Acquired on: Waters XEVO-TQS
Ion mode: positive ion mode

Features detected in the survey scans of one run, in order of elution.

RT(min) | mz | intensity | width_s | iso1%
4.95 | 253.949 | 2.9e7 | 6 | -
4.95 | 254.013 | 2.8e7 | 8 | -
4.95 | 254.461 | 2.6e7 | 6 | -
4.95 | 253.821 | 2.4e7 | 8 | -
4.95 | 254.589 | 1.6e7 | 8 | -
4.95 | 254.717 | 1.1e7 | 8 | -
4.95 | 255.101 | 6.7e6 | 6 | -
4.95 | 195.099 | 6.5e6 | 39 | -
4.95 | 139.706 | 5.9e6 | 8 | -
4.95 | 139.770 | 5.4e6 | 16 | -
4.95 | 194.843 | 5.3e6 | 16 | -
4.95 | 195.035 | 5.1e6 | 37 | -
4.95 | 139.513 | 4.0e6 | 29 | -
4.95 | 265.795 | 3.8e6 | 37 | -
4.95 | 265.667 | 3.5e6 | 14 | -
4.95 | 265.603 | 3.2e6 | 16 | -
4.98 | 139.898 | 6.3e6 | 10 | -
4.98 | 140.026 | 5.0e6 | 10 | -
4.98 | 267.396 | 4.1e6 | 51 | -
5.01 | 233.009 | 8.9e6 | 16 | -
5.01 | 267.524 | 8.7e6 | 75 | -
5.05 | 128.242 | 7.2e6 | 41 | -
5.05 | 127.794 | 6.5e6 | 67 | -
5.05 | 127.986 | 6.4e6 | 55 | -
5.05 | 127.922 | 6.3e6 | 110 | -
5.05 | 195.676 | 5.7e6 | 16 | -
5.05 | 128.562 | 4.9e6 | 41 | -
5.05 | 285.005 | 3.3e6 | 67 | -
5.05 | 253.180 | 2.9e6 | 16 | -
5.08 | 173.326 | 9.3e6 | 63 | -
5.08 | 128.434 | 7.5e6 | 22 | -
5.08 | 143.164 | 6.6e6 | 55 | -
5.08 | 178.386 | 6.2e6 | 12 | -
5.08 | 128.370 | 5.8e6 | 39 | -
5.08 | 127.858 | 5.5e6 | 86 | -
5.08 | 221.739 | 4.7e6 | 10 | -
5.08 | 284.877 | 4.5e6 | 51 | -
5.08 | 143.932 | 4.3e6 | 12 | -
5.08 | 138.873 | 3.8e6 | 27 | -
5.08 | 127.666 | 3.7e6 | 37 | -
5.08 | 150.336 | 3.2e6 | 14 | -
5.11 | 145.469 | 4.7e7 | 16 | -
5.11 | 59.395 | 2.9e7 | 14 | -
5.11 | 59.972 | 2.3e7 | 16 | -
5.11 | 59.844 | 2.3e7 | 16 | -
5.11 | 58.499 | 1.9e7 | 14 | -
5.11 | 59.587 | 1.9e7 | 14 | -
5.11 | 59.523 | 1.5e7 | 16 | -
5.11 | 181.523 | 1.2e7 | 14 | -
5.11 | 179.538 | 1.1e7 | 18 | -
5.11 | 162.312 | 1.1e7 | 59 | -
5.11 | 56.321 | 9.6e6 | 14 | -
5.11 | 55.552 | 9.1e6 | 20 | -
5.11 | 179.602 | 8.7e6 | 14 | -
5.11 | 162.376 | 8.5e6 | 16 | -
5.11 | 128.114 | 8.0e6 | 20 | -
5.11 | 181.587 | 7.6e6 | 12 | -
5.11 | 173.455 | 7.3e6 | 73 | -
5.11 | 82.836 | 6.9e6 | 10 | -
5.11 | 83.220 | 6.4e6 | 10 | -
5.11 | 83.348 | 6.3e6 | 14 | -
5.11 | 128.498 | 6.1e6 | 18 | -
5.11 | 173.583 | 5.8e6 | 43 | -
5.11 | 144.060 | 5.6e6 | 8 | -
5.11 | 82.708 | 5.4e6 | 10 | -
5.11 | 162.504 | 5.3e6 | 12 | -
5.11 | 58.306 | 5.2e6 | 10 | -
5.11 | 235.122 | 5.0e6 | 10 | -
5.11 | 179.666 | 4.2e6 | 10 | -
5.11 | 181.716 | 4.1e6 | 45 | -
5.11 | 222.443 | 3.8e6 | 8 | -
5.11 | 111.207 | 3.6e6 | 10 | -
5.11 | 58.242 | 3.5e6 | 10 | -
5.11 | 199.262 | 3.5e6 | 16 | -
5.11 | 189.144 | 3.5e6 | 27 | -
5.11 | 129.267 | 3.0e6 | 27 | -
5.11 | 173.775 | 2.6e6 | 12 | -
5.15 | 60.100 | 2.4e7 | 16 | -
5.15 | 59.651 | 1.9e7 | 14 | -
5.15 | 56.065 | 1.4e7 | 14 | -
5.15 | 55.745 | 1.3e7 | 14 | -
5.15 | 56.129 | 1.2e7 | 14 | -
5.15 | 55.681 | 1.1e7 | 14 | -
5.15 | 234.354 | 1.1e7 | 18 | -
5.15 | 270.085 | 8.9e6 | 65 | -
5.15 | 128.178 | 7.3e6 | 49 | -
5.15 | 143.996 | 6.5e6 | 10 | -
5.15 | 163.464 | 5.3e6 | 37 | -
5.15 | 142.651 | 5.0e6 | 14 | -
5.15 | 221.931 | 4.8e6 | 8 | -
5.15 | 222.059 | 4.6e6 | 8 | -
5.15 | 173.647 | 4.6e6 | 33 | -
5.15 | 222.187 | 4.4e6 | 8 | -
5.15 | 150.016 | 4.4e6 | 39 | -
5.15 | 150.080 | 3.9e6 | 51 | -
5.15 | 238.260 | 3.6e6 | 57 | -
5.15 | 253.308 | 3.6e6 | 12 | -
5.15 | 252.604 | 3.4e6 | 22 | -
5.15 | 252.796 | 3.3e6 | 80 | -
5.15 | 73.869 | 3.0e6 | 16 | -
